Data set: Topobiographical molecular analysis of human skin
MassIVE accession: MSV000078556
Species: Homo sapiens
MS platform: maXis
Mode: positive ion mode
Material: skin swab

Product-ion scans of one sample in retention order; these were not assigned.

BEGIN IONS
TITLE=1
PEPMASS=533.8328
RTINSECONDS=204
133.087 12
522.814 49
523.312 33
523.814 16
525.284 38
525.793 26
526.293 12
531.322 100
531.826 44
532.328 24
END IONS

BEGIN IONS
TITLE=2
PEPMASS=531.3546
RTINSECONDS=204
133.086 34
177.111 14
381.727 13
393.207 12
481.260 12
514.295 14
522.808 100
523.311 42
525.285 47
525.788 22
END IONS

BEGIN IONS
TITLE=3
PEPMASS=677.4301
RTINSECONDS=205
133.085 25
177.110 9
393.208 10
666.376 27
666.879 18
667.372 8
674.355 28
674.886 100
675.389 70
675.891 27
END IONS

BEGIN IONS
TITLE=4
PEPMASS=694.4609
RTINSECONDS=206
133.086 66
305.157 32
349.184 36
393.213 31
437.234 50
481.263 77
685.906 100
686.410 46
688.389 53
688.883 32
END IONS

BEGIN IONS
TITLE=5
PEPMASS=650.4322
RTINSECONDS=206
133.087 93
283.176 34
337.106 56
437.237 52
481.259 52
633.365 46
641.887 100
642.393 56
644.364 100
644.864 58
END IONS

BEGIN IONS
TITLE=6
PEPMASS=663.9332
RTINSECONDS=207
133.085 100
177.112 49
239.150 30
349.181 37
437.236 38
481.262 40
525.289 38
655.379 60
655.881 60
662.344 26
END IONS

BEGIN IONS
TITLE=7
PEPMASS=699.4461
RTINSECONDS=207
133.085 18
177.112 8
393.204 7
419.225 8
688.382 11
688.894 14
696.369 21
696.899 100
697.399 69
697.901 31
END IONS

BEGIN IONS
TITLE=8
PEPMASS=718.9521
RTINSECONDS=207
133.085 17
177.112 13
525.283 13
707.918 23
708.423 16
710.403 13
710.893 14
716.433 100
716.937 63
717.436 46
END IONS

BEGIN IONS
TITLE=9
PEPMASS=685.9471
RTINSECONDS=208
131.070 24
133.085 100
137.059 28
243.120 27
261.128 27
419.227 30
525.286 34
677.394 89
677.893 50
678.399 27
END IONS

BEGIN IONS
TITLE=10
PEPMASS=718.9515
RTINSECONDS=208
133.084 25
177.112 20
437.237 15
481.268 17
707.921 16
708.415 16
710.904 19
716.436 100
716.935 62
717.441 45
END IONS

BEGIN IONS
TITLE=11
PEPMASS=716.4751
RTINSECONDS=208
133.087 91
177.110 96
373.175 45
375.196 67
481.262 64
525.288 69
569.314 51
707.915 100
708.425 48
710.397 44
END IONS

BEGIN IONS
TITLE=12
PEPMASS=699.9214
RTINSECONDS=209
393.209 10
437.235 10
481.266 14
688.385 15
688.890 17
696.371 15
696.901 100
697.400 90
697.903 49
698.402 11
END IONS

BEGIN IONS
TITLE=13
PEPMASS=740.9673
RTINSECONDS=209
133.085 33
393.208 17
437.232 11
525.287 17
569.313 11
729.932 14
732.415 22
738.449 100
738.948 92
739.452 40
END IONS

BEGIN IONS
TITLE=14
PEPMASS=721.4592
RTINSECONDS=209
133.086 17
349.184 8
481.264 6
525.289 6
710.399 9
710.900 13
718.381 24
718.913 100
719.415 80
719.916 35
END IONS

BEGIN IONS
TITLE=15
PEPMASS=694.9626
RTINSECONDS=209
133.085 69
177.110 40
393.210 42
437.234 45
481.263 57
525.285 43
685.906 100
686.412 64
688.384 60
688.889 51
END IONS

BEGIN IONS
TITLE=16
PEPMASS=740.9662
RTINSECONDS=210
133.085 33
177.112 14
437.239 12
481.266 16
525.288 12
730.439 16
732.920 12
738.447 100
738.949 55
739.450 38
END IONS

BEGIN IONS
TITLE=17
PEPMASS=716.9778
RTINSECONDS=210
133.086 100
177.112 46
393.208 40
437.236 52
481.262 37
525.287 47
569.310 36
707.924 74
708.424 52
710.400 48
END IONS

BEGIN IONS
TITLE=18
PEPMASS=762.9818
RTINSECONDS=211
133.086 28
177.111 28
349.180 16
393.207 16
481.262 12
525.288 28
752.456 15
760.463 100
760.964 88
761.464 49
END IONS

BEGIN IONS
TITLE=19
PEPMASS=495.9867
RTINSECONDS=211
133.086 97
177.111 54
415.251 26
481.274 28
487.288 27
488.948 42
489.272 40
492.973 40
493.931 37
494.283 100
END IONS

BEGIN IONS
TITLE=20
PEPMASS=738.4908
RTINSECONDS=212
133.086 100
177.112 33
305.155 22
349.181 23
437.236 33
481.262 33
525.289 33
729.933 36
730.433 26
732.411 24
END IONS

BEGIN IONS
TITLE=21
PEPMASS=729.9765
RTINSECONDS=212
131.067 25
133.086 100
134.088 22
155.069 22
177.112 69
261.133 27
437.237 33
481.261 53
569.318 32
721.425 49
END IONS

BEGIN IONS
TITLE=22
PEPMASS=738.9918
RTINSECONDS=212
133.086 100
177.111 37
349.184 31
393.209 59
437.235 48
481.263 49
525.288 45
729.933 53
730.436 45
732.414 22
END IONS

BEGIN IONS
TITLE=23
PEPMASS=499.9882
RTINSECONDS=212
133.085 28
261.132 30
437.236 37
481.267 29
488.947 41
494.285 100
494.952 27
495.942 76
496.272 68
496.608 47
END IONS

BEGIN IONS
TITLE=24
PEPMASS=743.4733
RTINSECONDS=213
133.085 21
177.114 8
481.259 11
569.320 9
732.414 11
732.916 8
740.397 15
740.926 100
741.427 74
741.929 35
END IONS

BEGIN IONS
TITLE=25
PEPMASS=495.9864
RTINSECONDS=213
133.087 100
177.112 87
221.136 51
239.147 31
313.849 32
327.202 40
371.224 39
415.255 41
459.281 30
481.274 39
END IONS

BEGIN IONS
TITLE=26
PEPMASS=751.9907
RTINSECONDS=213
133.085 100
177.112 46
243.121 44
283.172 27
349.182 27
481.265 34
743.433 52
743.929 25
748.910 38
750.407 40
END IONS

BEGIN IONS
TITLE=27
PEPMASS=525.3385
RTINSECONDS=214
133.085 81
177.112 41
283.171 45
516.307 53
517.960 78
518.297 42
521.986 86
522.317 37
523.288 53
523.635 100
END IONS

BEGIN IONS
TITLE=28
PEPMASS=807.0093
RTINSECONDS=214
133.086 33
177.113 21
305.158 21
481.262 16
525.284 29
526.309 15
798.446 15
804.487 100
804.987 80
805.494 45
END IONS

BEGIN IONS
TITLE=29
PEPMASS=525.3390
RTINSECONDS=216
133.086 100
177.112 74
221.138 29
283.175 32
327.203 33
415.254 40
459.280 28
517.961 40
522.320 27
523.635 59
END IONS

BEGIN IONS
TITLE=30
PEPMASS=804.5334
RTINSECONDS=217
133.085 100
177.113 50
221.141 27
283.172 23
349.180 41
437.242 24
569.314 46
613.335 22
795.983 26
796.478 31
END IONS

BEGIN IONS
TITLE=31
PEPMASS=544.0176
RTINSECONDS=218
133.086 84
481.262 58
532.636 46
532.969 36
536.659 43
538.312 100
538.644 72
539.974 44
540.307 77
540.651 43
END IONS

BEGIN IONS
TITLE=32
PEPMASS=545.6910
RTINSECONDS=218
133.084 65
177.113 61
393.207 51
525.291 47
538.310 42
539.980 100
540.313 50
540.650 34
540.979 32
543.950 31
END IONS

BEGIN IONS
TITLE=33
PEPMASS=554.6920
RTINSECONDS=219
133.086 100
177.112 67
221.137 30
283.175 30
459.282 25
503.305 22
539.989 22
547.320 25
551.336 25
552.987 47
END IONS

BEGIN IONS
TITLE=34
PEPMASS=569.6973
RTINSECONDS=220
133.086 36
560.335 18
562.327 20
562.660 20
566.009 43
566.346 30
566.682 20
567.314 21
567.662 100
568.000 78
END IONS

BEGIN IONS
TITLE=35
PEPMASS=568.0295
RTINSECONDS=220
133.085 100
177.111 42
481.264 41
547.334 50
560.337 76
561.000 70
562.322 43
562.656 40
566.012 68
566.349 81
END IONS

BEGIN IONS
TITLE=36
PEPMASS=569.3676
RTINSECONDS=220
133.086 60
177.111 59
221.137 28
371.226 23
415.255 24
562.324 24
566.009 66
566.344 29
566.680 40
567.662 100
END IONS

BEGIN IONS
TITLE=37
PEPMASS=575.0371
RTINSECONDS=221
133.087 73
393.211 46
481.263 48
525.289 37
567.662 100
567.999 81
568.329 37
569.323 89
569.664 66
573.333 92
END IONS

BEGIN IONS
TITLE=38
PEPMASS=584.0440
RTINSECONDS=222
133.086 73
177.114 34
283.174 29
415.252 30
575.015 46
580.687 71
581.021 39
581.355 47
581.988 26
582.336 100
END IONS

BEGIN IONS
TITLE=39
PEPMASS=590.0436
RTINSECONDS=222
133.087 44
525.288 35
569.315 38
582.338 100
582.675 45
583.007 56
583.999 50
584.333 45
588.016 81
588.349 66
END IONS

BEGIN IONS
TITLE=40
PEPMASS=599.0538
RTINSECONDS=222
133.086 51
481.260 18
525.292 20
590.680 19
591.341 20
595.364 40
595.696 53
596.653 25
597.014 88
597.348 100
END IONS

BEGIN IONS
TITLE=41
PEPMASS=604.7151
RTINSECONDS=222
133.085 44
569.314 35
597.013 54
597.343 71
597.679 43
598.666 39
599.000 25
599.332 25
602.689 100
603.024 69
END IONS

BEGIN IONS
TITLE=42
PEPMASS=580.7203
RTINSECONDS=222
133.085 100
137.062 24
177.112 35
221.141 31
283.173 26
342.157 25
415.257 23
459.281 27
569.328 25
575.697 27
END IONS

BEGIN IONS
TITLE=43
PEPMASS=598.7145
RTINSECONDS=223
133.086 100
177.114 44
265.167 36
402.242 29
481.263 31
591.344 37
591.674 42
595.698 61
596.691 30
597.012 62
END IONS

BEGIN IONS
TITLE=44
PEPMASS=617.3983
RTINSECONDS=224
133.084 60
393.213 66
481.261 53
525.290 55
610.037 59
610.375 57
611.687 55
612.020 100
612.361 52
615.708 93
END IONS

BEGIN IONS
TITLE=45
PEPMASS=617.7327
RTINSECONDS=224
437.239 49
525.293 46
610.030 49
610.370 44
611.689 100
612.023 43
613.339 76
613.684 53
614.353 47
616.044 61
END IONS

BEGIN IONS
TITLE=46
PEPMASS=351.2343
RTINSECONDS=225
105.067 32
113.129 21
143.107 20
167.143 21
194.073 21
231.138 26
311.036 21
312.050 22
349.163 29
349.203 100
END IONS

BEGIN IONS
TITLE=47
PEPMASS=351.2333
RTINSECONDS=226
103.076 100
147.101 93
195.093 89
199.079 79
239.131 79
257.152 79
299.198 100
335.209 86
349.135 82
349.200 96
END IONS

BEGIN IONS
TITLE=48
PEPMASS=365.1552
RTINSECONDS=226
95.086 66
164.080 63
189.089 69
237.076 72
261.027 75
289.044 63
299.111 69
307.130 84
333.162 91
363.215 100
END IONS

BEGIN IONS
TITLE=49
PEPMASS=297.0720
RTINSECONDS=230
123.117 35
149.134 26
157.064 25
158.975 27
160.976 36
176.039 33
183.131 21
184.994 25
255.012 44
257.246 100
END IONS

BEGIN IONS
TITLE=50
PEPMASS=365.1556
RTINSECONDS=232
171.103 91
175.151 70
182.972 67
199.087 67
205.068 64
251.124 64
270.112 64
363.171 100
363.215 76
363.281 67
END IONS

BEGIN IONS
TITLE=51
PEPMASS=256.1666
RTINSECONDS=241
103.074 8
105.033 29
106.038 4
139.071 4
163.076 100
164.078 12
181.163 4
239.122 4
END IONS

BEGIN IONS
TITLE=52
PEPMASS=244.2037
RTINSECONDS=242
163.146 10
173.135 14
180.173 26
198.182 25
208.045 11
208.167 28
209.151 17
226.179 100
227.180 34
237.088 12
END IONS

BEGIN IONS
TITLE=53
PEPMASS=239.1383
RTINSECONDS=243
105.033 36
106.038 5
117.092 16
123.119 5
163.075 100
164.078 14
201.186 5
219.094 6
236.082 6
237.105 11
END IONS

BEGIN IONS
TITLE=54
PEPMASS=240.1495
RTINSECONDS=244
75.913 6
95.084 6
105.033 44
106.038 10
117.091 5
163.075 100
164.079 14
206.122 6
238.084 6
END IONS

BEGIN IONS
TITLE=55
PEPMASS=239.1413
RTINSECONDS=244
105.033 17
117.091 11
163.075 100
164.078 9
END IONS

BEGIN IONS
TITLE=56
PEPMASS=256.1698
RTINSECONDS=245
105.033 16
117.091 25
163.075 100
164.079 11
184.076 4
221.152 4
239.126 8
END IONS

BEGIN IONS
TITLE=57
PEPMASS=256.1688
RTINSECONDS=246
105.033 15
117.091 12
163.075 100
164.080 14
239.127 9
240.129 5
END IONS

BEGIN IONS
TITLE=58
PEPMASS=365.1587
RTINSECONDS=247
100.925 100
119.085 73
131.084 58
246.948 64
251.158 58
258.918 58
305.166 61
325.941 64
335.096 58
363.207 79
END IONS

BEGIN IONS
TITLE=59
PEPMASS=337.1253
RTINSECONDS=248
108.084 43
119.085 41
205.130 39
221.960 38
279.056 48
288.166 45
298.078 38
319.149 48
335.166 45
335.213 100
END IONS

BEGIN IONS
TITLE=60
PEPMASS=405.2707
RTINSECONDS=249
107.086 6
171.102 23
189.116 6
217.144 15
227.126 24
245.138 40
369.227 26
387.237 100
388.238 32
403.246 6
END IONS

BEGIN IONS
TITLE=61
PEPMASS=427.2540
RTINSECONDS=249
111.046 88
127.073 88
133.067 77
146.988 81
168.960 73
281.199 92
301.130 77
331.054 81
413.186 88
425.209 100
END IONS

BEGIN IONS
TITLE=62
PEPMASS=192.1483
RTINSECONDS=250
105.033 21
119.049 100
120.051 32
130.046 14
133.081 12
133.097 19
135.116 36
136.119 18
173.982 13
175.148 13
END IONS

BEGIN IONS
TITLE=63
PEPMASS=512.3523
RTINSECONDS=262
183.070 31
184.073 15
201.078 28
219.092 29
237.100 30
327.181 18
345.192 35
363.205 100
381.215 14
489.312 25
END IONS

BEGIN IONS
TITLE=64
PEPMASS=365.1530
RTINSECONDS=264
105.035 40
151.095 42
176.984 37
195.096 42
195.121 44
266.033 39
282.902 37
297.992 37
347.195 37
363.209 100
END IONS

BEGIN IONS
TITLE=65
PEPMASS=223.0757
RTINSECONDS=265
133.015 17
137.092 17
142.974 17
180.979 19
182.966 18
191.008 31
207.033 100
209.014 20
211.127 17
214.929 18
END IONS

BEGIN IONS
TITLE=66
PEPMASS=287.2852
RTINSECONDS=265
91.058 5
105.106 5
111.121 5
149.133 7
184.068 5
226.216 100
227.219 20
270.244 21
271.247 6
285.275 7
END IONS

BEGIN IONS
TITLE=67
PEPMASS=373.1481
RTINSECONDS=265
153.018 59
283.059 40
312.104 40
313.075 100
315.088 56
316.090 39
325.032 49
327.053 68
339.084 34
341.064 61
END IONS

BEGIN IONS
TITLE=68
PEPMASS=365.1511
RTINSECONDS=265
95.084 78
145.069 74
167.102 100
177.114 74
183.074 81
221.138 78
243.194 81
244.104 81
362.334 78
363.190 89
END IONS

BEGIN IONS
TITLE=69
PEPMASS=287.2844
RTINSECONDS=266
94.073 4
133.106 4
145.125 4
201.080 4
215.063 4
226.216 100
227.219 11
270.244 12
285.276 5
END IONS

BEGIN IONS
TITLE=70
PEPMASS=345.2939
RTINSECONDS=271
105.034 14
163.076 20
164.077 6
226.216 100
227.220 17
END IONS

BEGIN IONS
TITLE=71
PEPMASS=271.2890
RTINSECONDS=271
221.158 5
240.232 100
241.236 30
254.251 21
END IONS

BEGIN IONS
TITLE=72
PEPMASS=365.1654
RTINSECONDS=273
105.073 62
137.132 45
167.107 45
205.127 60
283.119 100
323.651 45
332.673 45
348.251 43
END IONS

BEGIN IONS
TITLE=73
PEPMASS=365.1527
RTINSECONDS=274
173.125 70
224.205 73
233.137 64
243.098 67
267.813 73
307.273 100
308.199 73
325.112 67
329.198 70
349.264 70
END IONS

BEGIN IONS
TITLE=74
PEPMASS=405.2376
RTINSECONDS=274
229.150 9
231.062 7
241.046 10
259.055 10
284.064 12
302.077 13
314.073 8
327.078 8
370.088 9
403.138 100
END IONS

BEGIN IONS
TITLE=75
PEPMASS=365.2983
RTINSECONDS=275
126.053 40
201.118 13
209.102 13
218.083 13
224.083 15
240.231 15
262.213 100
263.216 17
307.272 72
308.268 30
END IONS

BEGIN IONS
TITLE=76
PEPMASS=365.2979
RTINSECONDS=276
126.051 22
201.095 9
240.232 100
241.240 11
262.214 19
263.215 11
307.273 58
362.275 15
362.771 24
363.268 28
END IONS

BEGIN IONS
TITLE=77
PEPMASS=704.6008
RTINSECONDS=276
126.051 5
240.232 5
262.213 15
299.308 4
307.272 11
362.274 5
365.278 100
366.282 12
END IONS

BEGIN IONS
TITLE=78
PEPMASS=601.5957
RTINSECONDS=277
131.070 8
133.088 7
189.043 7
240.232 100
241.233 21
301.285 98
302.286 38
365.279 9
381.242 8
571.532 8
END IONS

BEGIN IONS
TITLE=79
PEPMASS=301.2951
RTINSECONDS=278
240.233 100
241.234 20
END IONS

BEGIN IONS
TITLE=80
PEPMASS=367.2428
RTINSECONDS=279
105.037 8
121.038 16
157.102 8
168.991 8
227.018 9
244.103 8
334.216 10
349.212 10
365.137 100
365.277 10
END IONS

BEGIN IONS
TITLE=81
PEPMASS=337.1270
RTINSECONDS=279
99.929 39
208.094 43
272.079 37
294.017 34
308.241 37
317.025 37
335.131 32
335.219 100
END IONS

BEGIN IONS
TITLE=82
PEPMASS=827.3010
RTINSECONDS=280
125.063 5
233.091 5
384.983 5
395.076 28
396.083 6
397.074 4
425.120 100
426.126 33
427.124 6
686.251 5
END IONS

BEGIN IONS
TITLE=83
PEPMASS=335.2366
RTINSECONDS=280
115.056 77
193.113 77
216.128 77
239.980 89
240.234 77
249.114 89
264.925 89
279.142 92
315.216 100
333.319 77
END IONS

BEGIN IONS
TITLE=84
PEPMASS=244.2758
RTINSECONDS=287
101.950 48
129.057 48
166.930 57
179.003 43
179.149 45
210.069 50
226.216 43
227.199 100
228.202 41
END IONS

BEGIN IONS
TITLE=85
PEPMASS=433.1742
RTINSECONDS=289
205.086 40
243.066 49
317.064 81
339.047 46
342.081 42
345.063 66
346.061 53
403.101 47
418.124 67
431.133 100
END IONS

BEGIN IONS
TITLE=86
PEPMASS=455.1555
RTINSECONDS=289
107.045 36
107.084 48
233.007 41
245.151 43
358.349 38
384.121 38
423.227 39
425.083 100
438.234 41
440.103 48
END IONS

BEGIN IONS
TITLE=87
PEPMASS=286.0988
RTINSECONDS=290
179.000 73
187.169 70
191.071 70
202.007 82
205.028 76
240.226 73
248.046 76
248.238 73
266.041 79
268.267 100
END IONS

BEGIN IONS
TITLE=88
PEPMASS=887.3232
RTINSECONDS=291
227.096 5
253.163 5
370.103 4
425.084 16
440.109 5
441.111 6
455.131 100
455.244 6
456.135 27
471.036 5
END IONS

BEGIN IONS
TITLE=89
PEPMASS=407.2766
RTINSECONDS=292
105.073 48
113.898 43
121.039 96
173.091 65
175.114 44
227.135 44
319.188 43
389.131 46
389.241 100
405.222 70
END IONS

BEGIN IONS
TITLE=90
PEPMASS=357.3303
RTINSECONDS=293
105.032 7
123.048 5
162.990 5
163.075 24
164.083 5
254.247 100
255.251 34
341.206 4
355.275 9
END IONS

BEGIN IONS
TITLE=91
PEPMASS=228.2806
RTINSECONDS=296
118.941 78
123.081 85
127.075 70
128.144 74
147.121 100
152.116 89
163.944 85
163.963 81
209.076 74
212.236 74
END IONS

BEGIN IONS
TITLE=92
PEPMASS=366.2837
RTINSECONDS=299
102.870 45
112.087 38
162.054 32
217.141 32
251.133 37
303.159 32
317.057 35
348.256 100
349.209 23
349.249 27
END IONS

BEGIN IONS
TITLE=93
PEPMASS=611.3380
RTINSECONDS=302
117.093 67
179.146 100
193.013 67
245.139 67
265.177 69
337.097 94
386.201 69
533.516 67
556.818 67
608.344 78
END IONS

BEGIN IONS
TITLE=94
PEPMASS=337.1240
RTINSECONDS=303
131.992 53
171.117 58
215.113 50
273.840 53
275.236 61
292.890 50
314.055 50
319.284 61
335.180 66
335.220 100
END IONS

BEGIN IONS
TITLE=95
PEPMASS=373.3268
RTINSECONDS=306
144.064 8
149.056 7
164.108 8
221.123 7
250.151 8
254.248 100
255.166 7
255.247 13
255.322 7
314.215 7
END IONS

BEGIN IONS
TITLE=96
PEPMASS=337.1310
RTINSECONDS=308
99.056 78
131.107 100
169.117 78
203.096 74
221.963 78
230.126 70
236.167 89
270.798 78
293.127 96
335.219 100
END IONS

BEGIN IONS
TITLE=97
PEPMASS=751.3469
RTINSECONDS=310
333.210 6
337.104 7
371.324 5
437.194 100
438.197 29
439.018 5
439.195 11
533.195 5
631.335 5
749.469 6
END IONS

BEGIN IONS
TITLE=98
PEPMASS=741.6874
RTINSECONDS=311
135.081 4
268.263 100
269.265 16
329.315 6
371.325 31
372.330 15
415.200 6
END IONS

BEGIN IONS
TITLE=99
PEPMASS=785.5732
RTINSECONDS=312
268.263 100
269.266 17
371.327 85
372.329 28
373.330 4
END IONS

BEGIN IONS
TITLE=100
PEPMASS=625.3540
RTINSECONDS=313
126.102 37
227.129 100
272.027 37
310.234 47
353.297 44
420.052 37
437.197 56
441.270 42
514.070 40
570.336 42
END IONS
